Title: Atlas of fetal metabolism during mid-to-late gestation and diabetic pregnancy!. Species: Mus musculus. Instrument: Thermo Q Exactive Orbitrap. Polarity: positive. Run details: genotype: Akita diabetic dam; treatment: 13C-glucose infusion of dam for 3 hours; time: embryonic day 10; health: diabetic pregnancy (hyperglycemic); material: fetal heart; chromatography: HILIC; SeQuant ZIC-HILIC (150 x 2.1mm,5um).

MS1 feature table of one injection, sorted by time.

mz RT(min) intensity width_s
176.9620 10.66 8.0e4 26
133.0282 10.66 7.7e4 17
262.8885 10.66 6.4e4 23
158.9130 10.66 4.3e4 23
193.9887 10.66 3.7e4 23
183.9657 10.66 3.4e4 26
240.9064 10.66 3.4e4 20
235.9511 10.66 3.2e4 17
372.9270 10.66 2.6e4 13
397.1033 10.66 2.4e4 20
367.9717 10.66 2.2e4 13
292.9427 10.66 2.2e4 20
354.0267 10.66 2.1e4 27
153.9575 10.66 2.0e4 17
212.1095 10.66 1.8e4 75
290.0732 10.66 1.8e4 17
273.9069 10.66 1.7e4 13
276.9651 10.66 1.7e4 17
374.9421 10.66 1.6e4 17
448.9095 10.66 1.3e4 13
227.0306 10.66 1.2e4 17
366.9102 10.66 1.2e4 13
453.8645 10.66 1.2e4 13
333.9692 10.66 1.1e4 17
317.9918 10.66 1.1e4 13
226.0464 10.66 1.1e4 20
322.9471 10.66 1.0e4 20
377.8826 10.66 1.0e4 13
338.9245 10.66 9.9e3 13
254.9396 10.66 8.9e3 99
259.9289 10.66 8.4e3 13
382.8372 10.66 8.2e3 13
390.9194 10.66 7.8e3 13
431.8924 10.66 7.7e3 17
166.0150 10.66 7.0e3 13
240.1714 10.66 6.7e3 33
262.1443 10.66 6.5e3 172
436.8471 10.66 6.3e3 13
178.9868 10.66 5.4e3 16
232.1189 10.66 4.8e3 31
142.9390 10.72 1.9e5 30
185.1291 10.72 6.5e4 27
212.1305 10.72 5.7e4 58
198.9440 10.72 5.1e4 33
244.0242 10.72 4.2e4 27
260.0019 10.72 4.1e4 27
192.0508 10.72 3.9e4 16
202.9979 10.72 2.4e4 27
212.0579 10.72 2.2e4 34
218.9754 10.72 2.2e4 27
278.8624 10.72 2.1e4 20
316.9522 10.72 1.4e4 27
284.0439 10.72 1.2e4 16
221.0085 10.72 1.1e4 23
274.0327 10.72 1.1e4 13
379.8971 10.72 1.0e4 20
144.9348 10.72 9.1e3 23
171.1383 10.72 9.1e3 313
254.0665 10.72 8.0e3 20
236.9857 10.72 7.9e3 23
246.0213 10.72 7.1e3 16
220.9160 10.72 6.8e3 13
297.8979 10.72 6.6e3 13
433.8878 10.72 6.2e3 13
164.9210 10.77 3.8e4 30
300.9748 10.77 1.8e4 30
318.8932 10.77 1.6e4 27
240.9157 10.77 1.4e4 30
175.0242 10.77 1.3e4 13
220.0822 10.77 1.3e4 20
226.0351 10.77 1.0e4 13
240.0494 10.77 8.0e3 59
502.0034 10.77 7.6e3 24
357.9252 10.77 5.8e3 20
157.1704 10.83 1.4e5 58
179.1290 10.83 7.1e4 27
224.9795 10.83 3.3e4 27
240.9574 10.83 1.7e4 20
262.8979 10.83 1.5e4 24
223.9456 10.83 1.4e4 23
180.8950 10.83 9.6e3 30
212.1205 10.83 8.9e3 40
175.1447 10.83 8.5e3 33
297.9076 10.83 8.0e3 17
157.0361 10.88 1.3e4 17
356.0763 10.88 1.3e4 14
239.9234 10.88 8.4e3 13
174.1607 10.88 7.2e3 24
606.0860 10.94 2.5e4 17
213.1212 10.94 9.4e3 17
616.1779 10.94 5.6e3 27
218.9846 11.00 4.0e4 70
133.0565 11.00 3.9e4 21
133.0801 11.00 3.6e4 32
133.0926 11.00 3.0e4 25
133.0918 11.00 2.4e4 18
240.9254 11.00 1.8e4 49
133.1182 11.00 1.7e4 14
70.0661 11.00 1.6e4 14
354.0365 11.00 1.2e4 56
